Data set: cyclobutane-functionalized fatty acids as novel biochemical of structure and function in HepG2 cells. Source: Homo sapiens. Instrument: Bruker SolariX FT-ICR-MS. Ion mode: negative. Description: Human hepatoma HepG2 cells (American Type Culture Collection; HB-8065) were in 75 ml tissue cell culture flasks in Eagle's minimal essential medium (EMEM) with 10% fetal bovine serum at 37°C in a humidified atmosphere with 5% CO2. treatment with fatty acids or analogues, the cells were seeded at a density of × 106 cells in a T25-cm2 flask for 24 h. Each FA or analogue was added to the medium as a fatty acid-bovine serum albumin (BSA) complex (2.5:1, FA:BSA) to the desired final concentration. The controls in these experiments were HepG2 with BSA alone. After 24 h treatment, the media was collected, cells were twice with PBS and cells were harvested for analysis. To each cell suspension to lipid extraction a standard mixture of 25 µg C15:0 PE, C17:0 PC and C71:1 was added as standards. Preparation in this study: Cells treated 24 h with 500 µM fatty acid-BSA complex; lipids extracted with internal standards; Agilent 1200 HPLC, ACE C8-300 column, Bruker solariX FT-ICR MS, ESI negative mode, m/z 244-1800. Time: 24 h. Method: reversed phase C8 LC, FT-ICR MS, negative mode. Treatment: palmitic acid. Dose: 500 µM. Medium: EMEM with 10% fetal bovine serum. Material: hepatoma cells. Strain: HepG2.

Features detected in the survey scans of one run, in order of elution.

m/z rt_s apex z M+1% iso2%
793.515 2946 8.2e4 - - -
855.574 2953 1.1e5 - - -
714.493 2953 1.0e5 - - -
649.251 2954 7.6e4 - - -
1428.936 2960 1.2e5 - - -
671.069 2960 1.0e5 - - -
459.197 2960 9.3e4 - - -
714.493 2962 1.0e5 - - -
870.527 2967 7.8e4 - - -
718.525 2974 8.3e4 - - -
740.508 2981 8.1e4 - - -
827.084 2985 1.2e5 - - -
1453.950 2992 1.1e5 - - -
804.548 2992 1.1e5 - - -
688.479 2992 6.9e4 - - -
768.540 2993 6.9e4 - - -
766.523 3002 8.0e4 - - -
459.196 3005 7.9e4 - - -
845.515 3005 7.5e4 - - -
804.547 3007 8.3e4 - - -
671.068 3012 9.8e4 - - -
858.656 3014 1.1e5 - - -
766.521 3017 1.2e5 - - -
718.524 3018 1.0e5 - - -
806.573 3020 6.9e4 - - -
870.524 3022 7.3e4 - - -
671.069 3028 1.1e5 - - -
714.493 3028 9.1e4 - - -
804.547 3030 1.2e5 - - -
717.512 3037 9.8e4 - - -
714.493 3046 1.1e5 - - -
806.572 3049 7.6e4 - - -
738.492 3056 1.0e5 - - -
717.512 3064 1.1e5 - - -
1453.950 3065 1.0e5 - - -
768.539 3066 1.2e5 - - -
740.507 3066 1.2e5 - - -
744.540 3070 8.1e4 - - -
223.036 3072 6.0e4 - - -
981.101 3073 1.0e5 - - -
925.638 3073 9.8e4 - - -
258.859 3074 1.2e5 - - -
779.534 3074 9.9e4 - - -
743.526 3076 1.1e5 - - -
938.509 3077 1.2e5 - - -
719.528 3078 1.0e5 - - -
777.549 3078 9.0e4 - - -
267.531 3079 1.1e5 - - -
714.493 3081 1.0e5 - - -
223.036 3081 5.8e4 - - -
980.478 3082 1.3e5 - - -
1032.506 3082 9.7e4 - - -
776.498 3082 8.9e4 - - -
964.523 3083 1.1e5 - - -
276.204 3083 1.0e5 - - -
831.639 3088 1.1e5 - - -
828.577 3090 1.3e5 - - -
751.516 3090 9.9e4 - - -
223.036 3091 6.5e4 - - -
267.866 3094 6.6e4 - - -
856.577 3098 9.5e4 - - -
275.047 3098 6.0e4 - - -
828.535 3100 1.1e5 - - -
831.566 3102 7.7e4 - - -
456.803 3111 8.0e4 - - -
981.101 3141 1.2e5 - - -
981.101 3170 1.1e5 - - -
981.100 3210 1.3e5 1 67 -
981.101 3221 1.2e5 - - -
981.101 3242 8.2e4 - - -
649.581 3247 6.2e4 - - -
981.100 3268 1.0e5 - - -
981.099 3284 1.1e5 - - -
650.586 3322 6.4e4 - - -
981.099 3325 1.1e5 - - -
981.100 3349 9.8e4 - - -
981.099 3392 1.1e5 - - -
981.101 3419 9.9e4 - - -
981.099 3520 1.0e5 - - -
649.380 3526 9.6e4 - - -
981.100 3550 1.2e5 - - -
649.349 3571 6.6e4 - - -
